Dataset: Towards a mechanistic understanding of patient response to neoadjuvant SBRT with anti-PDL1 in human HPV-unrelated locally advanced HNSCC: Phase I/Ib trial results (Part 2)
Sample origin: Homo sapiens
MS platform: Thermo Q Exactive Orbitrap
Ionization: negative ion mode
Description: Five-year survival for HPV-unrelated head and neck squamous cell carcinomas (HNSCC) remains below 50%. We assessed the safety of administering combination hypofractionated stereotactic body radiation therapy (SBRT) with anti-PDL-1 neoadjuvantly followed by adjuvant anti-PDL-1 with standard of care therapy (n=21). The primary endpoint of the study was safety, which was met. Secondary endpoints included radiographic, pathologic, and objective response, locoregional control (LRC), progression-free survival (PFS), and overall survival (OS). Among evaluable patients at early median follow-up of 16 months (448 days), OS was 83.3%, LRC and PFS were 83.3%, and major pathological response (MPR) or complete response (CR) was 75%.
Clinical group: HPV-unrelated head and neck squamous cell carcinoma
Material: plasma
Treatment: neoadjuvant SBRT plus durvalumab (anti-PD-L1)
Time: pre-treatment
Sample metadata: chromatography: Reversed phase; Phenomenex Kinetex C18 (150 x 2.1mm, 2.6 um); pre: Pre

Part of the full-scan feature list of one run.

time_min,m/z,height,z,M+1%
1.15,196.842,1.2e5,-,-
1.15,84.008,8.9e4,-,-
1.15,108.019,8.0e4,-,-
1.15,198.839,6.6e4,-,-
1.15,96.008,5.5e4,-,-
1.15,130.982,4.3e4,-,-
1.15,183.926,3.9e4,-,-
1.15,123.019,3.1e4,-,-
1.15,118.925,2.8e4,-,-
1.15,172.957,2.3e4,-,-
1.15,126.030,2.3e4,-,-
1.15,155.045,2.3e4,-,-
1.15,127.013,2.1e4,-,-
1.15,145.051,2.0e4,-,-
1.15,187.006,1.8e4,-,-
1.15,288.778,1.6e4,-,-
1.15,165.041,1.4e4,-,-
1.15,76.969,1.4e4,-,-
1.15,131.045,1.3e4,-,-
1.15,85.998,1.2e4,-,-
1.15,168.040,1.0e4,-,-
1.15,182.056,1.0e4,-,-
1.15,121.003,1.0e4,-,-
1.15,292.945,9.3e3,-,-
1.15,210.900,9.2e3,-,-
1.15,159.030,9.2e3,-,-
1.15,232.921,8.3e3,-,-
1.15,152.885,8.3e3,-,-
1.15,195.051,7.5e3,-,-
1.15,119.060,6.6e3,-,-
1.15,96.976,6.6e3,-,-
1.15,180.041,6.4e3,-,-
1.15,66.016,6.1e3,-,-
1.15,146.071,5.9e3,-,-
1.15,158.938,5.6e3,-,-
1.15,261.914,5.3e3,-,-
1.15,246.007,5.2e3,-,-
1.15,120.895,5.1e3,-,-
1.15,213.185,4.7e3,-,-
1.16,344.999,1.5e4,-,-
1.16,125.059,6.9e3,-,-
1.16,175.071,6.3e3,-,-
1.16,176.046,6.0e3,-,-
1.16,159.040,5.9e3,-,-
1.16,254.926,5.8e3,-,-
1.16,306.960,5.1e3,-,-
1.16,126.934,4.4e3,-,-
1.17,90.008,6.9e4,-,-
1.17,124.014,5.5e4,-,-
1.17,120.019,3.9e4,-,-
1.17,80.000,3.8e4,-,-
1.17,109.003,2.4e4,-,-
1.17,118.003,2.3e4,-,-
1.17,147.030,1.7e4,-,-
1.17,131.035,1.5e4,-,-
1.17,107.011,1.4e4,-,-
1.17,132.019,1.2e4,-,-
1.17,148.014,6.6e3,-,-
1.17,349.006,5.7e3,-,-
1.17,325.818,5.2e3,-,-
1.18,146.996,5.7e3,-,-
1.18,241.217,5.4e3,-,-
1.18,240.870,4.8e3,-,-
1.18,147.055,4.4e3,-,-
1.19,289.995,4.7e3,-,-
1.20,171.040,5.5e3,-,-
1.20,190.888,4.4e3,-,-
1.21,222.884,6.1e3,-,-
1.22,100.014,5.9e3,-,-
1.22,177.041,5.9e3,-,-
1.22,106.016,4.6e3,-,-
1.22,264.836,4.3e3,-,-
1.22,136.014,1.5e4,-,-
1.22,145.014,6.8e3,-,-
1.23,91.029,1.5e5,-,-
1.26,76.986,4.4e4,-,-
1.26,118.925,2.4e4,-,-
1.26,150.888,2.3e4,-,-
1.26,155.001,2.3e4,-,-
1.26,73.015,1.4e4,-,-
1.26,85.998,1.1e4,-,-
1.26,221.946,7.9e3,-,-
1.26,169.047,7.9e3,-,-
1.26,187.013,6.7e3,-,-
1.26,176.949,5.3e3,-,-
1.26,158.938,5.2e3,-,-
1.26,126.038,4.9e3,-,-
1.27,111.019,7.8e4,-,-
1.27,230.012,6.1e4,-,-
1.27,142.899,5.9e4,-,-
1.27,197.042,2.4e4,-,-
1.27,135.019,1.5e4,-,-
1.27,255.822,1.5e4,-,-
1.27,162.933,1.5e4,-,-
1.27,99.027,1.4e4,-,-
1.27,174.991,1.3e4,-,-
1.27,106.927,1.3e4,-,-
1.27,170.056,1.1e4,-,-
1.27,78.917,1.1e4,-,-
1.27,174.969,1.1e4,-,-
1.27,118.013,8.8e3,-,-
1.27,207.931,8.5e3,-,-
1.27,166.899,8.0e3,-,-
1.27,160.841,7.4e3,-,-
1.27,203.936,7.2e3,-,-
1.27,236.971,6.8e3,-,-
1.27,222.030,6.8e3,-,-
1.27,115.002,6.8e3,-,-
1.27,102.932,6.7e3,-,-
1.27,103.919,6.4e3,-,-
1.27,179.935,5.7e3,-,-
1.27,121.941,5.5e3,-,-
1.27,116.042,5.3e3,-,-
1.27,131.983,5.0e3,-,-
1.27,184.915,4.9e3,-,-
1.27,142.040,4.9e3,-,-
1.27,68.994,4.1e3,-,-
1.28,131.035,1.2e4,-,-
1.28,114.988,5.4e3,-,-
1.28,293.943,4.1e3,-,-
1.28,224.938,6.1e3,-,-
1.28,222.955,6.0e3,-,-
1.30,128.009,6.0e3,-,-
1.31,91.029,1.6e5,-,-
1.31,88.987,5.4e4,-,-
1.31,206.861,4.7e4,-,-
1.31,118.925,2.7e4,-,-
1.31,112.003,1.4e4,-,-
1.31,156.040,1.1e4,-,-
1.31,139.014,9.8e3,-,-
1.31,89.924,8.3e3,-,-
1.31,102.947,8.3e3,-,-
1.31,235.962,7.3e3,-,-
1.31,109.014,7.0e3,-,-
1.31,196.905,6.6e3,-,-
1.31,210.925,6.6e3,-,-
1.31,213.185,6.0e3,-,-
1.31,159.040,5.9e3,-,-
1.31,272.899,5.7e3,-,-
1.31,214.072,5.6e3,-,-
1.31,134.071,5.3e3,-,-
1.31,246.939,5.2e3,-,-
1.31,217.952,5.1e3,-,-
1.31,266.834,4.7e3,-,-
1.32,92.928,9.0e3,-,-
1.32,76.002,8.2e3,-,-
1.32,107.925,6.1e3,-,-
1.32,108.923,5.0e3,-,-
1.33,206.871,4.7e3,-,-
1.34,197.807,8.0e4,-,-
1.34,195.810,6.5e4,-,-
1.34,199.804,3.5e4,-,-
1.34,187.097,3.2e4,-,-
1.34,232.059,3.2e4,-,-
1.34,118.931,9.3e3,-,-
1.34,204.063,7.3e3,-,-
1.34,177.077,7.3e3,-,-
1.34,151.014,5.8e3,-,-
1.34,167.045,5.7e3,-,-
1.34,76.011,5.3e3,-,-
1.34,289.995,5.3e3,-,-
1.34,131.059,5.1e3,-,-
1.34,173.056,5.1e3,-,-
1.34,260.916,4.6e3,-,-
1.35,174.889,3.1e4,-,-
1.35,147.044,2.5e4,-,-
1.35,257.819,1.7e4,-,-
1.35,240.910,1.4e4,-,-
1.35,243.909,1.2e4,-,-
1.35,153.867,8.8e3,-,-
1.35,196.894,5.1e3,-,-
1.35,133.014,4.6e3,-,-
1.39,91.029,1.6e5,-,-
1.39,118.925,2.3e4,-,-
1.39,190.050,8.6e3,-,-
1.39,207.077,6.2e3,-,-
1.39,150.001,6.1e3,-,-
1.39,182.045,5.4e3,-,-
1.39,222.884,5.4e3,-,-
1.39,126.864,5.2e3,-,-
1.39,118.942,4.3e3,-,-
1.39,178.050,4.1e4,-,-
1.39,129.018,6.0e3,-,-
1.39,123.038,4.2e3,-,-
1.40,131.035,1.3e4,-,-
1.40,163.839,1.1e4,-,-
1.40,119.034,4.7e3,-,-
1.40,161.912,4.6e3,-,-
1.40,112.026,4.2e3,-,-
1.42,130.956,4.5e3,-,-
1.42,231.123,4.2e3,-,-
1.43,204.981,5.7e3,-,-
1.43,259.816,4.4e3,-,-
1.43,133.014,3.8e3,-,-
1.44,91.029,1.5e5,-,-
1.44,88.987,5.0e4,-,-
1.44,208.939,1.2e4,-,-
1.44,216.853,1.1e4,-,-
1.44,165.836,1.1e4,-,-
1.44,129.018,7.7e3,-,-
1.44,264.836,6.7e3,-,-
1.44,160.841,6.2e3,-,-
1.44,240.870,6.1e3,-,-
1.44,197.903,5.2e3,-,-
1.44,152.034,4.6e3,-,-
1.44,149.054,4.5e3,-,-
1.44,192.964,4.3e3,-,-
1.44,76.011,3.9e3,-,-
1.45,118.898,1.7e4,-,-
1.45,134.071,4.5e3,-,-
1.45,261.941,6.4e3,-,-
1.45,129.988,5.1e3,-,-
1.45,235.962,4.7e3,-,-
1.45,125.023,4.2e3,-,-
1.46,131.035,9.6e3,-,-
1.46,100.014,4.4e3,-,-
1.47,167.045,7.0e3,-,-
1.47,176.949,6.5e3,-,-
1.47,213.149,5.5e3,-,-
1.47,115.001,4.9e3,-,-
1.47,138.928,3.9e3,-,-
1.48,346.993,1.3e4,-,-
1.48,105.029,5.6e3,-,-
1.48,196.894,4.5e3,-,-
1.49,299.802,2.2e4,-,-
1.49,154.946,6.9e3,-,-
1.49,150.001,4.5e3,-,-
1.50,118.925,2.7e4,-,-
1.50,199.097,1.1e4,-,-
1.50,124.998,6.9e3,-,-
1.50,155.864,6.1e3,-,-
1.50,162.838,5.7e3,-,-
1.50,246.939,5.0e3,-,-
1.50,161.937,4.9e3,-,-
1.50,145.024,4.9e3,-,-
1.50,190.887,4.7e3,-,-
1.50,139.075,4.3e3,-,-
1.50,118.028,3.9e3,-,-
1.51,139.039,4.8e3,-,-
1.51,134.023,4.2e3,-,-
1.52,195.065,5.9e3,-,-
1.54,105.959,6.7e3,-,-
1.54,167.056,5.6e3,-,-
1.54,206.871,4.9e3,-,-
1.54,245.139,4.6e3,-,-
1.54,154.050,4.2e3,-,-
1.54,83.012,3.9e3,-,-
1.55,91.029,1.7e5,-,-
1.55,73.039,3.0e4,-,-
1.55,132.029,1.5e4,-,-
1.55,309.823,1.1e4,-,-
1.55,114.029,9.9e3,-,-
1.55,260.023,9.7e3,-,-
1.55,129.018,6.7e3,-,-
1.55,96.976,6.2e3,-,-
1.55,231.123,5.2e3,-,-
1.55,290.775,5.0e3,-,-
1.55,151.014,4.9e3,-,-
1.55,212.915,4.8e3,-,-
1.55,151.025,4.4e3,-,-
1.55,329.030,4.0e3,-,-
1.57,143.914,4.4e3,-,-
1.57,116.078,5.8e3,-,-
1.58,140.985,4.8e4,-,-
1.58,88.987,4.6e4,-,-
1.58,131.035,9.8e3,-,-
1.58,109.014,6.3e3,-,-
1.58,207.105,6.0e3,-,-
1.58,76.011,5.8e3,-,-
1.58,201.801,5.0e3,-,-
1.59,141.029,2.7e4,-,-
1.59,118.965,2.6e4,-,-
1.59,91.002,2.2e4,-,-
1.59,377.005,9.4e3,-,-
1.59,130.050,7.8e3,-,-
1.59,159.040,7.1e3,-,-
1.59,180.041,6.3e3,-,-
1.59,115.002,6.1e3,-,-
1.59,121.941,5.9e3,-,-
1.59,123.038,5.7e3,-,-
1.59,177.041,5.7e3,-,-
1.59,83.049,4.5e3,-,-
1.59,119.034,4.3e3,-,-
1.60,199.920,4.4e3,-,-
1.60,131.000,4.1e3,-,-
1.61,188.985,4.8e4,-,-
1.61,110.969,5.2e3,-,-
1.61,117.044,4.6e3,-,-
1.61,217.952,4.6e3,-,-
1.61,179.935,4.2e3,-,-
1.62,106.013,8.2e3,-,-
1.63,116.034,4.7e4,-,-
1.63,116.070,6.4e3,-,-
1.63,140.071,5.1e3,-,-
1.63,150.946,5.1e3,-,-
1.63,136.931,1.7e4,-,-
1.63,214.948,8.1e3,-,-
1.63,218.949,7.5e3,-,-
1.63,213.185,6.0e3,-,-
1.63,266.834,5.9e3,-,-
1.63,144.110,5.9e3,-,-
1.63,151.014,5.3e3,-,-
1.63,134.024,5.1e3,-,-
1.63,369.983,4.4e3,-,-
1.63,139.039,4.4e3,-,-
1.63,213.149,4.0e3,-,-
1.64,232.921,6.7e3,-,-
1.64,126.943,4.8e3,-,-
1.65,211.882,4.8e3,-,-
1.66,159.030,6.1e3,-,-
1.66,152.938,5.5e3,-,-
1.66,188.010,4.9e3,-,-
1.66,118.028,4.4e3,-,-
1.67,97.028,5.6e3,-,-
1.68,146.960,1.4e5,-,-
1.68,128.958,7.9e4,-,-
1.68,72.992,7.1e4,-,-
1.68,100.003,6.8e4,-,-
1.68,88.003,5.6e4,-,-
1.68,102.018,4.4e4,-,-
1.68,103.002,4.1e4,-,-
1.68,90.018,3.5e4,-,-
1.68,129.029,3.4e4,-,-
1.68,117.018,2.4e4,-,-
1.68,143.045,2.1e4,-,-
1.68,180.972,1.5e4,-,-
1.68,117.029,1.4e4,-,-
1.68,126.018,1.3e4,-,-
1.68,142.974,1.2e4,-,-
1.68,227.916,1.1e4,-,-
1.68,142.025,9.5e3,-,-
1.68,130.956,8.5e3,-,-
1.68,210.925,7.0e3,-,-
1.68,171.001,6.9e3,-,-
1.68,144.029,6.7e3,-,-
1.68,173.056,6.5e3,-,-
1.68,87.027,6.4e3,-,-
1.68,128.009,5.5e3,-,-
1.68,206.897,5.1e3,-,-
1.68,222.884,5.0e3,-,-
1.68,203.936,4.9e3,-,-
1.68,128.003,4.9e3,-,-
1.68,152.034,4.8e3,-,-
1.68,126.863,4.7e3,-,-
1.68,142.040,4.6e3,-,-
1.68,109.998,4.2e3,-,-
1.69,128.045,1.0e4,-,-
1.69,100.963,9.6e3,-,-
1.69,137.054,8.1e3,-,-
1.69,162.019,7.5e3,-,-
1.69,241.217,6.6e3,-,-
1.69,156.990,5.9e3,-,-
1.69,89.034,5.1e3,-,-
1.69,290.775,5.0e3,-,-
1.69,116.971,4.5e3,-,-
1.69,129.974,5.2e3,-,-
1.71,146.965,1.0e4,-,-
1.71,226.965,8.9e3,-,-
1.71,218.982,8.4e3,-,-
1.71,261.914,6.9e3,-,-
1.72,130.086,3.2e4,-,-
1.73,74.023,1.4e5,-,-
1.73,107.024,1.1e5,-,-
1.73,125.034,8.7e4,-,-
1.73,131.070,7.3e4,-,-
1.73,164.071,5.7e4,-,-
1.73,140.045,5.7e4,-,-
1.73,114.018,5.7e4,-,-
1.73,193.910,5.2e4,-,-
1.73,87.018,4.5e4,-,-
1.73,229.108,4.5e4,-,-
1.73,137.034,4.3e4,-,-
1.73,101.034,4.0e4,-,-
1.73,152.045,3.6e4,-,-
1.73,139.050,3.4e4,-,-
1.73,145.061,2.9e4,-,-
1.73,112.039,2.9e4,-,-
1.73,215.092,2.8e4,-,-
1.73,141.054,1.9e4,-,-
1.73,270.812,1.9e4,-,-
1.73,85.039,1.6e4,-,-
1.73,116.053,1.5e4,-,-
1.73,134.046,1.5e4,-,-
1.73,196.910,1.3e4,-,-
1.73,84.021,1.3e4,-,-
1.73,96.044,1.1e4,-,-
1.73,137.023,1.6e5,-,-
1.73,117.927,1.5e5,1,9
1.73,130.065,1.5e5,-,-
1.73,65.013,1.3e5,-,-
1.73,116.049,1.2e5,-,-
1.73,204.066,1.1e5,-,-
1.73,100.932,9.5e4,-,-
1.73,72.008,7.2e4,-,-
1.73,225.113,7.0e4,-,-
1.73,160.934,6.9e4,-,-
1.73,189.112,6.4e4,-,-
1.73,114.933,5.5e4,-,-
1.73,145.086,5.0e4,-,-
1.73,65.997,5.0e4,-,-
